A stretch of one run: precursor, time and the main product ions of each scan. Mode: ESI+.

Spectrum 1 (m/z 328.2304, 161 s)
70.073 17
72.089 31
86.104 100
116.077 95
129.109 8
185.172 90
186.175 6
213.168 9
229.162 8
244.173 14

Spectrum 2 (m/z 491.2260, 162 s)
70.073 11
154.057 7
171.084 27
182.052 70
183.055 8
183.156 9
229.162 100
230.165 16
246.050 9
263.077 14

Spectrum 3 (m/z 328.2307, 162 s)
70.073 16
72.089 29
86.104 100
116.078 98
129.110 7
185.172 91
186.176 6
213.167 8
229.162 9
244.173 12

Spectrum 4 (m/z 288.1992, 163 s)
69.078 7
72.088 9
86.104 100
87.107 6
118.093 25
129.109 35
130.072 3
143.124 12
171.119 5
175.115 22

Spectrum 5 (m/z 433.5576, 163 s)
70.073 73
110.079 100
217.125 81
221.110 67
285.110 86
310.150 69
349.169 44
363.187 45
388.178 82
413.169 69

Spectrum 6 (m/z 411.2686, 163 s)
70.073 14
72.089 5
116.078 17
129.109 3
171.156 11
213.131 100
214.134 13

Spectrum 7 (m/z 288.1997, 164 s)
69.078 5
72.088 9
86.104 100
87.107 5
118.093 23
129.110 30
143.125 9
157.104 3
171.121 5
175.115 19

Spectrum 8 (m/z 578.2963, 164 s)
185.100 27
217.126 38
229.162 100
312.200 23
314.179 49
314.660 20
332.136 27
350.147 24
376.199 34
514.297 23

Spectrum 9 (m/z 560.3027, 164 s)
86.104 8
173.136 6
197.136 7
203.110 35
215.147 6
217.126 100
218.129 12
231.105 51
232.109 6
249.079 6

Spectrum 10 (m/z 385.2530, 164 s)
70.073 33
129.109 21
130.093 22
147.120 43
167.089 55
178.057 26
195.084 46
196.068 36
217.141 39
244.173 100

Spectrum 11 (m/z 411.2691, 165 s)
70.073 12
72.089 5
86.104 3
110.078 5
116.078 16
129.109 6
136.083 4
171.157 12
213.131 100
214.134 12

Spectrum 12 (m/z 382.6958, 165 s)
70.073 29
129.110 19
130.094 20
147.120 40
167.089 51
178.057 24
195.084 42
196.068 36
217.142 38
244.174 100

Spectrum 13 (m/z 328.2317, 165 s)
70.073 14
72.089 28
86.104 96
87.107 4
116.078 100
183.156 5
185.173 93
186.175 6
213.168 8
229.163 9

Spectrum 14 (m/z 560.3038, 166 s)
70.073 6
86.104 6
199.116 4
203.111 36
217.126 100
218.129 12
231.106 52
232.109 7
330.211 5
356.137 10

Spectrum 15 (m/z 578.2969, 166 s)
185.100 27
217.128 30
229.163 100
312.200 22
314.180 37
332.136 27
350.147 24
376.200 36
428.224 20
514.298 25

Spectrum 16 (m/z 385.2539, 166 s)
70.073 38
130.094 22
147.120 43
167.089 55
178.058 26
183.157 23
195.084 45
196.068 37
217.141 41
244.174 100

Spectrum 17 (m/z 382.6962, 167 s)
70.073 36
129.110 21
130.094 22
147.120 42
167.089 54
178.058 24
195.084 45
196.069 36
217.142 39
244.174 100

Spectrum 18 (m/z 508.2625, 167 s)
86.104 9
110.079 100
111.082 7
209.111 10
227.122 58
228.125 8
391.219 33
392.222 9
419.214 20
508.263 57

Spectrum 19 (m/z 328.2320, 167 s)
70.073 19
72.089 28
86.104 97
116.078 100
129.109 7
183.157 9
185.173 88
186.176 6
213.168 7
229.163 8

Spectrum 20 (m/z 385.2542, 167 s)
70.073 45
147.121 45
167.089 58
178.058 26
183.157 35
195.084 48
196.069 36
217.142 42
244.174 100
286.185 26

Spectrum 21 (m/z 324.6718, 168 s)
70.073 86
86.104 94
116.078 100
129.110 97
130.072 71
136.084 68
159.100 68
183.157 77
188.079 81
302.159 78

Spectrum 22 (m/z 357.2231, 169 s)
70.073 20
84.052 38
84.089 34
86.104 31
115.094 41
129.110 100
130.057 27
148.068 35
198.132 31
226.127 77

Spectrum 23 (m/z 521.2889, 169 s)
72.089 15
110.079 13
129.110 57
201.132 43
217.127 28
229.126 28
245.122 100
246.125 13
259.101 15
314.181 29

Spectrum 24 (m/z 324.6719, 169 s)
70.073 75
84.089 40
86.104 87
116.078 100
129.109 77
130.073 41
136.083 45
159.100 38
183.157 82
185.172 40

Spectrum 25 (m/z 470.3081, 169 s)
70.073 18
86.104 16
147.084 60
155.089 19
169.141 30
183.157 100
211.152 69
260.169 31
357.223 53
470.309 27

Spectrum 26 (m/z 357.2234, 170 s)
70.073 20
84.052 40
84.089 35
86.104 32
115.094 40
129.110 100
130.057 27
148.068 34
198.132 29
226.127 67

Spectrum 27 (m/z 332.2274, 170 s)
74.068 22
86.104 100
118.094 28
142.130 31
155.126 10
173.136 42
187.152 40
201.132 18
215.147 9
219.143 73

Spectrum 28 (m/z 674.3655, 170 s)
147.084 10
227.111 3
233.137 13
244.138 100
245.141 13
261.132 8
268.175 6
407.203 6
504.257 23
505.261 8

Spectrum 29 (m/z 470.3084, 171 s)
70.073 22
86.104 17
147.084 62
155.090 29
169.141 40
183.157 100
211.152 67
260.169 32
357.223 52
470.308 23

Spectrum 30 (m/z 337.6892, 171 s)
70.073 51
72.089 28
130.058 54
136.083 49
143.126 88
147.084 77
227.111 27
233.137 61
244.138 100
261.132 15

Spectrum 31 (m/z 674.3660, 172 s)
147.084 11
227.111 4
233.137 14
244.138 100
245.141 13
261.133 9
268.175 6
407.204 6
504.258 22
505.261 7

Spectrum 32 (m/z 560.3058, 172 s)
70.073 6
86.104 6
203.111 37
204.114 4
217.127 100
218.130 12
231.106 52
232.109 6
330.212 5
344.192 4

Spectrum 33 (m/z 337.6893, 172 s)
70.073 54
72.089 28
130.058 54
136.084 52
143.126 90
147.084 87
227.112 28
233.137 65
244.138 100
261.133 15

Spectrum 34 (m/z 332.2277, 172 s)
74.068 20
86.104 100
118.094 26
142.131 30
155.126 8
173.136 38
187.153 43
201.132 18
215.148 11
219.143 79

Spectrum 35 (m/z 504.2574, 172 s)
70.073 29
86.105 33
104.061 27
110.079 76
147.084 39
188.082 26
197.136 27
227.120 40
233.104 42
244.139 100

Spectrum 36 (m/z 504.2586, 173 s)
86.104 26
102.063 24
110.079 61
147.085 39
197.136 36
227.121 29
233.105 29
233.137 24
244.139 100
245.126 22

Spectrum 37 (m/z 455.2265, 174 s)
70.074 26
84.052 15
110.079 36
155.100 22
169.142 15
215.148 100
266.134 31
323.156 32
408.247 23
436.243 44

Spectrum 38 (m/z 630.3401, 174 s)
129.110 5
147.085 16
227.112 6
240.144 8
244.139 100
245.141 17
369.204 7
387.214 8
391.209 10
630.341 32

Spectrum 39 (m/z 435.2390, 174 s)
86.104 13
124.120 15
141.111 16
152.116 10
169.142 83
170.146 10
233.141 100
234.144 15
261.136 17
298.186 57

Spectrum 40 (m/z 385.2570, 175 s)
70.074 18
86.105 8
127.095 38
155.090 40
169.142 7
171.122 4
215.149 100
216.152 10
255.144 4
272.171 24

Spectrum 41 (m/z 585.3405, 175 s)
197.138 19
199.117 29
226.129 53
227.113 47
229.128 20
242.160 19
344.193 100
345.197 22
486.271 37
585.341 36

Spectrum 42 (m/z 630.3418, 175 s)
147.085 16
215.149 7
227.113 6
240.144 8
244.139 100
245.141 16
369.205 7
387.216 8
391.210 10
630.342 31

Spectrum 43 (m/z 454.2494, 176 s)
70.074 73
110.079 100
155.096 57
169.142 82
183.122 42
215.148 86
226.129 44
266.135 56
323.159 57
436.243 77

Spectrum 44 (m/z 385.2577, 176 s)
70.074 22
86.105 10
127.095 43
143.127 4
155.091 42
169.143 7
215.149 100
216.152 10
255.145 4
272.172 23

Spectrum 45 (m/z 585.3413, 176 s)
131.127 18
197.138 19
199.118 27
226.129 51
227.113 46
229.128 20
344.194 100
345.197 21
486.271 36
585.342 34

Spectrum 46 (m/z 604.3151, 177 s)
136.084 49
169.143 49
197.138 55
227.113 75
233.139 64
261.134 100
326.183 89
360.204 44
489.250 86
604.316 77

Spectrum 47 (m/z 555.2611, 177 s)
70.074 8
120.089 17
136.084 25
147.085 4
211.154 7
244.140 24
245.124 100
246.127 14
283.155 14
553.351 4

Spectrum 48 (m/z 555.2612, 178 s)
70.074 7
120.089 17
136.084 25
147.085 3
211.154 5
244.139 16
245.124 100
246.127 14
283.155 13

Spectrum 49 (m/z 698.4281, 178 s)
183.158 34
211.154 48
217.128 62
268.176 25
294.192 19
312.204 100
318.178 44
482.312 27
528.319 53
529.322 18

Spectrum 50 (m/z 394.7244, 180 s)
70.074 47
84.053 41
86.105 56
102.063 40
229.165 53
241.139 100
258.166 48
269.135 36
286.161 78
371.253 64

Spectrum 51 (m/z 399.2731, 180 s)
70.074 19
72.090 5
86.105 4
110.079 3
143.127 20
171.122 4
183.159 8
229.165 100
230.168 13

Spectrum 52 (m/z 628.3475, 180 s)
155.091 20
186.133 20
187.081 8
243.144 14
244.141 8
284.135 44
285.138 7
302.146 7
415.232 100
416.236 25

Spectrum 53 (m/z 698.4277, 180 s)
183.158 34
211.154 49
217.128 65
268.177 22
294.193 19
312.203 100
313.206 16
318.178 42
482.312 27
528.319 53

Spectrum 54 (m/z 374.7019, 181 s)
70.074 21
120.089 14
129.111 17
130.095 19
147.122 40
167.091 89
185.102 42
217.144 33
233.106 19
244.176 100

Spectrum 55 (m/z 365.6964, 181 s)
70.075 49
86.104 26
110.080 38
120.089 29
129.111 55
130.095 19
147.122 35
167.091 100
217.142 38
244.176 71

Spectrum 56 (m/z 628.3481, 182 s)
155.091 20
186.133 20
187.081 8
243.144 14
256.140 7
284.135 45
285.138 7
318.178 7
415.233 100
416.236 24

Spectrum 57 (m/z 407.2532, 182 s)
70.074 29
86.105 57
129.111 35
147.122 33
153.111 47
169.143 27
215.149 100
243.144 26
262.150 67
359.206 60

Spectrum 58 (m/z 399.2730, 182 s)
70.074 43
86.105 37
110.079 17
129.111 22
143.127 64
171.123 20
183.158 29
201.133 34
212.113 19
229.165 100

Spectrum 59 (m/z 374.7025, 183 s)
70.074 27
120.089 17
129.111 18
130.095 21
147.122 43
167.091 98
185.102 47
217.144 34
233.106 19
244.177 100

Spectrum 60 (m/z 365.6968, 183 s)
70.074 31
84.089 30
110.080 21
120.090 44
129.111 41
147.122 43
167.092 100
217.145 34
226.163 20
244.176 94

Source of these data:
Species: Staphylococcus aureus
Acquired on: maXis
Preparation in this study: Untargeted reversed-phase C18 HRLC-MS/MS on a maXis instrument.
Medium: RPMI
Method: RP-C18 untargeted LC-MS/MS, maXis
Dataset: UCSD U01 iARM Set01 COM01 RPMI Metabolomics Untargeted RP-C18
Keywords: UCSD U01
Repository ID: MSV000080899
